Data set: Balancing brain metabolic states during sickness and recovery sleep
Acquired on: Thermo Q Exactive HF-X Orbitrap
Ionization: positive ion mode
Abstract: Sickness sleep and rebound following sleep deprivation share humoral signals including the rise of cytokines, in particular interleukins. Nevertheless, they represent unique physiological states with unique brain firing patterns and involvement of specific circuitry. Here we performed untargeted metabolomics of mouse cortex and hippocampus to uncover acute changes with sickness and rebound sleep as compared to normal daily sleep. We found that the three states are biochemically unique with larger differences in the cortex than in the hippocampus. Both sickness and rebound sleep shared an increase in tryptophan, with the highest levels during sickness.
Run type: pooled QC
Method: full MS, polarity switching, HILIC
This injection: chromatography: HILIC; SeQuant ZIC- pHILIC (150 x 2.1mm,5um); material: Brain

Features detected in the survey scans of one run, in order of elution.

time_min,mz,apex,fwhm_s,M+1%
16.37,466.706,3.0e5,15,-
16.39,366.750,9.1e5,17,-
16.39,422.716,4.6e5,15,-
16.40,328.794,2.0e6,17,-
16.40,490.751,6.4e5,17,-
16.42,504.662,4.0e5,15,-
16.42,492.749,2.8e5,17,-
16.44,290.838,4.3e6,20,-
16.44,390.794,7.4e5,18,-
16.44,330.792,5.3e5,18,-
16.46,542.714,8.9e5,9,-
16.46,642.670,4.1e5,8,-
16.46,544.712,3.6e5,8,-
16.46,756.634,2.8e5,6,-
16.48,504.758,1.2e6,8,-
16.48,506.756,3.6e5,8,-
16.48,718.677,3.2e5,7,-
16.50,466.802,1.7e6,9,-
16.50,526.740,6.5e5,8,-
16.50,296.847,3.7e5,8,-
16.50,702.704,3.6e5,7,-
16.50,276.863,2.5e5,10,-
16.52,114.066,5.9e6,8,-
16.52,428.846,3.0e6,9,-
16.52,274.865,1.8e6,10,-
16.52,488.784,9.8e5,8,-
16.52,642.766,8.3e5,8,-
16.52,680.722,4.9e5,7,-
16.52,468.800,4.4e5,8,-
16.52,430.844,3.3e5,10,-
16.54,135.101,3.4e6,72,-
16.54,604.810,9.8e5,10,-
16.54,664.748,4.5e5,8,-
16.54,472.810,4.3e5,8,-
16.54,510.766,2.7e5,7,-
16.54,818.730,2.6e5,8,-
16.56,118.086,5.9e6,5,-
16.56,104.071,3.7e6,12,-
16.56,450.828,1.5e6,9,-
16.56,129.091,1.1e6,202,7
16.56,626.792,8.5e5,9,-
16.56,258.891,4.6e5,12,-
16.56,129.127,3.5e5,109,-
16.56,780.774,3.4e5,10,-
16.56,802.756,3.4e5,9,-
16.56,648.774,3.4e5,8,-
16.57,236.909,2.9e6,15,-
16.57,390.890,2.6e6,26,-
16.57,412.872,2.2e6,18,-
16.59,588.836,1.4e6,23,-
16.59,566.854,1.1e6,41,-
16.59,434.854,6.4e5,14,-
16.59,764.801,5.4e5,21,-
16.59,610.818,5.0e5,15,-
16.59,176.966,4.6e5,12,-
16.59,234.077,2.9e5,42,-
16.65,118.086,6.0e6,11,-
16.65,104.071,4.5e6,6,-
16.65,194.084,3.9e6,6,-
16.65,86.060,1.4e6,91,-
16.65,396.899,1.1e6,45,-
16.67,220.935,9.8e5,35,-
16.67,572.862,8.7e5,53,-
16.67,742.818,7.3e5,44,-
16.67,176.989,4.2e5,14,-
16.74,97.065,3.0e5,312,-
16.76,748.827,3.9e5,52,-
16.78,135.101,3.5e6,19,-
16.80,124.087,9.5e5,7,-
16.82,104.070,4.7e6,11,5
16.82,132.102,2.4e6,21,-
16.84,158.961,1.9e6,26,-
16.87,374.917,4.7e6,150,-
16.87,122.081,2.7e6,6,-
16.87,124.087,9.4e5,25,-
16.87,176.967,6.3e5,19,-
16.87,212.089,4.1e5,27,-
16.91,176.974,1.1e6,18,-
16.91,574.826,4.1e5,126,-
16.93,124.097,2.3e6,111,-
16.93,147.076,2.8e5,109,-
16.95,176.967,5.8e5,24,-
16.95,212.089,4.0e5,47,-
16.97,104.071,4.7e6,8,-
16.97,176.967,5.8e5,23,-
16.97,176.990,5.1e5,14,-
16.97,212.119,2.9e5,32,-
16.97,352.922,2.7e5,35,-
17.01,308.091,7.4e5,150,-
17.02,212.090,4.3e5,15,-
17.04,114.066,5.6e6,24,-
17.04,104.071,4.7e6,6,-
17.04,111.080,4.0e5,402,-
17.06,130.050,2.7e6,14,-
17.06,177.054,1.7e6,47,-
17.06,195.001,3.7e5,152,-
17.08,550.880,2.6e6,144,-
17.08,726.846,9.6e5,129,-
17.08,176.951,4.7e5,15,-
17.12,217.998,3.8e6,72,-
17.12,176.978,2.6e5,6,-
17.14,104.071,4.5e6,23,-
17.14,122.081,2.7e6,38,-
17.16,132.102,2.4e6,14,7
17.18,199.987,1.1e6,148,-
17.18,193.993,2.7e5,18,-
17.21,176.974,8.3e5,11,-
17.21,212.098,7.6e5,5,-
17.21,176.977,4.4e5,41,-
17.25,176.967,6.5e5,21,-
17.27,194.084,4.5e6,42,-
17.27,124.087,8.6e5,25,-
17.27,176.952,5.1e5,11,-
17.34,130.050,2.8e6,11,-
17.34,98.984,1.0e6,56,-
17.36,114.066,5.4e6,27,-
17.42,352.922,2.8e5,15,-
17.44,176.966,5.8e5,18,-
17.48,177.974,8.8e5,151,-
17.49,130.050,2.8e6,16,-
17.49,132.102,2.1e6,15,-
17.51,352.947,2.7e5,41,-
17.53,176.966,6.0e5,17,-
17.55,99.080,2.9e5,214,-
17.55,352.922,2.8e5,19,-
17.55,193.993,2.5e5,16,-
17.57,104.070,4.4e6,8,-
17.57,124.097,2.7e6,25,-
17.59,86.060,1.5e6,65,-
17.59,212.098,8.0e5,7,-
17.64,704.862,2.0e6,132,-
17.66,415.931,2.9e5,139,-
17.66,164.067,2.5e5,71,-
17.68,171.113,3.0e6,202,-
17.68,280.993,7.7e5,158,-
17.68,176.990,5.3e5,33,-
17.74,176.967,4.5e5,6,-
17.76,124.097,2.5e6,8,-
17.76,212.090,3.9e5,25,-
17.76,902.809,3.5e5,87,-
17.76,352.924,3.4e5,17,-
17.76,352.946,2.7e5,41,-
17.80,104.071,5.4e6,23,-
17.80,122.081,2.6e6,16,-
17.80,136.062,2.4e6,39,-
17.80,132.102,2.4e6,27,-
17.81,114.066,5.2e6,32,-
17.81,130.050,3.2e6,15,-
17.85,194.084,4.8e6,25,-
17.85,217.998,4.0e6,81,4
17.85,217.107,2.7e6,170,-
17.85,122.081,2.4e6,6,-
17.85,212.089,5.0e5,48,-
17.85,212.069,3.4e5,146,-
17.96,158.961,2.7e6,97,-
17.96,353.938,9.7e5,140,-
17.96,372.100,5.8e5,53,-
17.96,529.902,3.1e5,125,-
17.98,352.922,3.3e5,15,-
18.00,177.054,1.5e6,73,-
18.00,176.967,5.6e5,12,-
18.02,98.984,1.1e6,42,-
18.02,212.120,3.4e5,62,-
18.08,132.102,2.2e6,8,-
18.10,530.903,3.1e5,132,-
18.11,104.071,4.3e6,6,-
18.11,176.967,6.1e5,25,-
18.11,195.088,3.8e5,176,-
18.11,904.771,3.4e5,115,-
18.15,213.095,3.5e5,99,-
18.17,176.990,5.0e5,21,-
18.21,176.967,5.9e5,23,-
18.26,157.122,6.8e5,332,-
18.26,193.994,3.0e5,8,-
18.28,124.087,7.4e5,20,-
18.28,194.003,3.0e5,99,-
18.34,136.062,2.2e6,6,-
18.34,98.984,1.1e6,50,-
18.34,214.099,4.3e5,161,-
18.34,212.121,3.3e5,28,-
18.36,374.904,4.6e5,118,-
18.36,352.924,3.0e5,18,-
18.38,119.085,3.6e5,56,-
18.38,902.808,2.6e5,46,-
18.45,136.062,2.1e6,12,-
18.45,178.975,1.0e6,152,-
18.45,212.089,3.7e5,21,-
18.45,217.180,3.1e5,219,-
18.49,122.081,2.5e6,19,-
18.49,550.868,8.2e5,127,-
18.49,212.089,4.8e5,29,-
18.49,536.884,4.4e5,121,-
18.49,392.915,3.3e5,130,-
18.49,574.839,2.7e5,155,-
18.51,193.994,2.6e5,28,-
18.53,176.976,7.4e5,143,8
18.53,728.806,5.0e5,116,-
18.55,212.101,5.2e5,122,-
18.55,213.095,3.3e5,61,-
18.55,352.948,3.3e5,74,-
18.57,176.991,5.4e5,10,-
18.60,880.826,7.2e5,126,-
18.64,136.022,1.5e6,273,-
18.66,86.060,1.3e6,17,-
18.66,352.922,3.2e5,54,-
18.68,143.107,1.6e6,368,-
18.68,176.990,5.5e5,25,-
18.72,371.101,2.9e6,125,-
18.72,135.101,2.8e6,20,-
18.72,369.961,8.9e5,143,-
18.72,355.069,7.0e5,117,-
18.72,113.060,3.9e5,235,-
18.73,143.107,1.7e6,10,-
18.73,235.966,1.5e6,111,-
18.73,257.977,4.4e5,152,-
18.73,373.098,4.3e5,119,23
18.75,196.002,4.2e5,153,-
18.77,354.939,9.4e5,140,-
18.79,552.844,1.6e6,134,-
18.79,124.087,5.7e5,19,-
18.79,352.925,3.1e5,7,-
18.81,114.066,4.7e6,17,-
18.81,132.102,2.2e6,42,-
18.83,176.055,1.6e6,26,-
18.83,904.784,3.1e5,43,-
18.83,726.831,2.8e5,47,-
18.85,176.967,5.7e5,19,-
18.87,552.857,1.4e6,92,-
18.87,115.075,1.1e6,399,-
18.87,194.001,6.8e5,5,-
18.87,728.822,6.3e5,65,-
18.88,376.893,1.1e6,99,-
18.88,394.891,8.1e5,149,-
18.88,127.075,5.4e5,330,-
18.88,393.919,4.7e5,50,-
18.90,86.060,1.3e6,98,5
18.90,259.966,6.9e5,91,-
18.90,176.952,5.6e5,36,-
18.90,194.003,2.7e5,24,-
18.94,176.055,1.8e6,7,7
18.94,124.087,6.1e5,9,-
18.94,148.060,4.0e5,104,-
18.98,194.084,4.6e6,45,-
18.98,104.071,4.4e6,59,-
18.98,239.139,2.8e6,191,-
18.98,217.107,2.4e6,52,-
19.02,130.050,4.2e6,19,5
19.02,411.917,4.1e5,129,-
19.02,388.127,3.7e5,69,-
19.02,158.045,3.6e5,41,-
19.02,398.875,3.0e5,43,-
19.07,171.113,3.1e6,88,-
19.07,119.039,4.0e5,58,-
19.09,122.081,2.4e6,49,4
19.11,143.040,4.8e5,51,-
19.13,123.040,4.6e5,166,-
19.15,104.070,4.7e6,18,-
19.15,194.084,3.8e6,15,-
19.19,236.938,4.2e5,35,-
19.21,374.894,2.6e5,20,-
19.23,114.066,5.5e6,16,-
19.23,400.244,2.5e5,17,-
19.24,276.195,5.9e6,11,15
19.24,223.063,1.1e6,13,-
19.24,220.935,7.5e5,22,-
19.24,234.185,7.2e5,11,13
19.24,201.148,3.6e5,13,-
19.24,253.964,3.4e5,111,-
19.24,220.133,3.3e5,13,-
19.24,416.873,3.2e5,24,-
19.24,310.201,2.6e5,13,-
19.26,327.252,4.7e6,10,18
19.26,488.394,4.4e6,10,27
19.26,132.102,2.7e6,49,-
19.26,228.196,1.3e6,11,11
19.26,161.096,7.8e5,15,-
19.26,224.201,7.1e5,11,17
19.26,419.315,4.5e5,13,30
19.26,310.310,3.8e5,10,-
19.26,447.346,2.9e5,15,-
19.26,229.180,2.8e5,9,-
19.26,236.909,2.8e5,22,-
19.26,211.169,2.8e5,10,-
19.26,290.268,2.6e5,9,-
19.28,355.284,4.5e6,10,20
19.28,663.453,1.6e6,9,45
19.28,545.460,1.3e6,13,19
19.28,247.180,1.2e6,11,17
19.28,228.232,4.7e5,11,-
19.28,680.479,4.0e5,10,48
19.28,200.201,3.9e5,9,-
19.28,282.279,3.6e5,10,-
19.28,275.175,3.6e5,11,-
19.28,284.294,3.5e5,57,-
19.28,384.318,3.0e5,13,-
19.28,256.263,2.8e5,10,-
19.28,209.190,2.5e5,9,-
19.30,135.101,2.9e6,67,-
19.30,254.948,6.7e5,45,-
19.30,186.185,2.6e5,13,-
19.32,250.180,5.8e5,13,-
19.32,276.930,5.7e5,23,-
19.32,172.169,3.2e5,14,-
19.32,271.975,3.0e5,62,-
19.34,544.456,3.8e6,11,-
19.34,339.344,1.4e6,10,10
19.34,383.315,1.1e6,13,-
19.34,249.196,3.9e5,11,-
19.34,219.047,3.4e5,10,-
19.34,236.074,2.9e5,11,-
19.34,205.159,2.8e5,13,-
19.36,647.458,1.4e6,11,49
19.36,233.190,1.1e6,11,-
19.36,572.488,8.5e5,13,38
19.36,191.085,4.6e5,13,-
19.38,268.014,2.6e5,11,-
19.40,250.987,8.7e5,10,-
19.40,311.164,2.8e5,11,-
19.42,144.982,2.0e6,21,4
19.42,122.096,5.9e5,14,-
19.49,195.113,4.6e5,10,-
19.53,128.107,5.3e6,38,-
19.55,114.066,5.3e6,11,-
19.55,136.062,2.3e6,76,-
19.55,194.084,2.0e6,11,-
19.63,194.084,2.1e6,6,-
19.66,124.087,2.4e6,29,-
19.72,124.087,2.9e6,5,-
19.72,239.139,2.6e6,6,-
19.72,104.071,2.6e6,5,-
19.78,902.816,1.2e6,34,-
19.78,202.180,4.9e5,53,-
19.78,904.824,2.8e5,43,-
19.80,114.066,5.6e6,15,-
19.80,104.070,2.6e6,5,-
19.89,876.800,3.5e5,39,-
19.91,903.819,7.6e5,37,-
20.05,114.066,5.9e6,7,-
20.05,136.062,1.7e6,107,-
20.09,88.076,5.8e6,10,-
20.10,128.107,5.0e6,5,-
20.14,124.087,4.5e6,26,-
20.22,128.107,5.6e6,10,-
20.43,124.087,5.7e6,15,-
20.43,114.066,5.7e6,8,-
20.49,88.076,5.9e6,5,-
20.51,239.139,3.6e6,46,-
20.54,124.087,5.8e6,5,-
20.62,239.139,3.6e6,7,-
20.70,104.071,2.0e6,13,-
20.74,114.066,5.4e6,9,-
20.75,85.076,3.2e6,5,-
20.75,83.060,1.8e6,26,-
20.75,110.071,6.9e5,5,-
20.75,99.055,6.6e5,5,-
20.75,76.039,6.1e5,5,-
20.75,98.071,5.8e5,5,-
20.83,239.139,4.3e6,17,-
20.85,130.050,2.0e6,7,-
20.93,104.071,2.0e6,7,-
20.93,85.076,7.7e5,6,-
20.93,112.087,5.9e5,5,-
20.95,114.066,5.9e6,11,-
20.95,130.050,2.3e6,91,-
20.97,194.084,1.4e6,20,-
21.14,239.139,4.8e6,18,-
21.23,114.066,5.8e6,15,-
21.25,85.076,7.5e5,5,-
21.25,103.087,3.2e5,10,-
21.33,194.084,1.5e6,16,-
21.42,114.066,5.6e6,10,-
21.56,239.139,4.7e6,29,-
21.58,114.066,5.7e6,10,-
21.58,112.087,9.3e5,6,-
21.58,110.071,5.6e5,11,-
21.58,111.092,4.0e5,8,-
21.61,217.107,2.3e6,370,-
21.61,85.076,1.0e6,6,-
21.61,103.087,3.8e5,10,-
21.81,104.107,5.4e5,21,-
21.84,85.076,2.7e6,3,-
21.84,103.086,6.3e5,6,-
21.84,110.071,5.8e5,5,-
21.84,76.039,3.3e5,3,-
21.86,114.066,5.7e6,9,-
21.86,104.071,2.6e6,62,-
21.86,83.060,1.6e6,156,-
21.92,239.139,4.8e6,8,-
21.98,171.113,3.1e6,40,-
21.98,194.084,1.7e6,36,-
22.03,85.076,1.2e6,3,-
22.03,98.071,1.1e6,5,-
22.03,112.087,8.0e5,5,-
22.03,110.071,7.4e5,5,-
22.03,122.071,5.4e5,5,-
22.03,97.076,4.7e5,5,-
22.03,103.087,3.8e5,5,-
22.03,111.092,3.3e5,5,-
22.05,114.066,5.2e6,3,-
22.05,194.084,1.8e6,5,-
